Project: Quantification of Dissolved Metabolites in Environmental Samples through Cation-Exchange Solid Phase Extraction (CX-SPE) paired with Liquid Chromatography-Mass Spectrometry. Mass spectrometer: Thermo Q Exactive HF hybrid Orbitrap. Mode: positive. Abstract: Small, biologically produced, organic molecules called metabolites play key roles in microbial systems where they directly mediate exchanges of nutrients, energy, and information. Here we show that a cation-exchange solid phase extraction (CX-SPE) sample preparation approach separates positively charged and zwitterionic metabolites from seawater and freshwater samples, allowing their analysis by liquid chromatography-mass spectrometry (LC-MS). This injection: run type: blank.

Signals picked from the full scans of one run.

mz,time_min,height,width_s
117.114,7.84,7.3e5,12
124.897,7.84,2.5e5,16
126.895,7.84,2.4e5,17
81.045,7.84,1.7e5,19
114.987,7.84,1.6e5,7
116.985,7.84,1.6e5,7
139.050,7.84,1.6e5,19
197.040,7.85,1.8e6,16
127.073,7.87,1.5e5,9
85.077,7.88,3.4e5,4
103.087,7.88,1.0e5,4
335.985,7.90,1.3e5,21
198.043,7.90,9.9e4,15
213.094,7.91,1.5e5,18
127.073,7.91,1.4e5,3
337.983,7.93,1.5e5,19
146.980,8.01,1.5e5,8
100.076,8.03,1.9e5,51
93.022,8.09,2.4e5,16
429.016,8.12,2.4e5,46
411.989,8.12,2.0e5,47
81.045,8.12,2.0e5,30
60.058,8.18,3.0e5,4
60.045,8.21,5.4e5,38
130.123,8.31,1.5e5,33
105.045,8.31,1.0e5,14
100.076,8.32,1.7e5,38
60.058,8.39,3.2e5,14
213.094,8.43,1.4e5,13
105.045,8.43,9.6e4,7
447.159,8.45,1.2e5,42
339.621,8.46,1.5e5,41
162.009,8.50,1.3e5,47
413.988,8.51,1.0e5,47
445.165,8.53,1.4e6,43
194.118,8.53,6.7e5,21
91.030,8.57,2.5e5,28
431.014,8.57,1.0e5,46
222.112,8.59,4.4e6,13
93.022,8.59,2.3e5,23
105.045,8.61,1.1e5,21
212.033,8.62,1.0e5,46
60.058,8.64,3.4e5,14
93.022,8.65,2.2e5,21
224.128,8.67,1.7e6,13
177.036,8.67,1.1e5,9
155.054,8.71,4.0e5,11
60.058,8.71,3.6e5,11
62.061,8.71,3.0e5,17
122.072,8.75,2.0e5,10
151.098,8.75,1.4e5,7
117.114,8.76,4.2e5,11
292.036,8.76,2.2e5,17
503.124,8.76,1.5e5,42
153.090,8.78,2.7e5,11
80.948,8.78,1.4e5,11
333.169,8.78,1.3e5,12
87.092,8.79,3.4e6,4
73.077,8.79,2.9e6,4
101.071,8.79,2.1e6,4
98.072,8.79,1.2e6,4
97.076,8.79,9.7e5,4
111.092,8.79,8.5e5,7
85.077,8.79,6.4e5,4
103.087,8.79,3.5e5,4
113.108,8.79,3.2e5,4
102.067,8.79,3.2e5,4
126.103,8.79,3.2e5,7
129.102,8.79,3.0e5,4
140.082,8.79,3.0e5,7
115.087,8.79,2.9e5,4
99.092,8.79,2.3e5,4
89.071,8.79,2.2e5,4
127.087,8.79,2.1e5,4
136.087,8.79,1.7e5,8
117.066,8.79,1.6e5,4
168.113,8.79,1.3e5,4
131.082,8.79,1.3e5,6
150.103,8.79,1.3e5,7
142.098,8.79,1.2e5,7
139.098,8.79,1.2e5,7
114.066,8.79,1.0e5,7
122.081,8.82,1.6e6,13
88.113,8.82,1.5e5,36
169.072,8.84,2.4e5,20
105.045,8.84,1.1e5,13
87.092,8.86,3.4e6,4
73.077,8.86,2.6e6,4
101.071,8.86,1.7e6,4
111.092,8.86,1.6e6,4
97.076,8.86,1.6e6,4
98.072,8.86,1.2e6,4
85.077,8.86,6.6e5,4
126.103,8.86,4.9e5,4
114.103,8.86,4.8e5,8
113.108,8.86,4.5e5,4
140.082,8.86,3.7e5,4
129.102,8.86,3.6e5,4
103.087,8.86,3.5e5,4
115.087,8.86,3.3e5,4
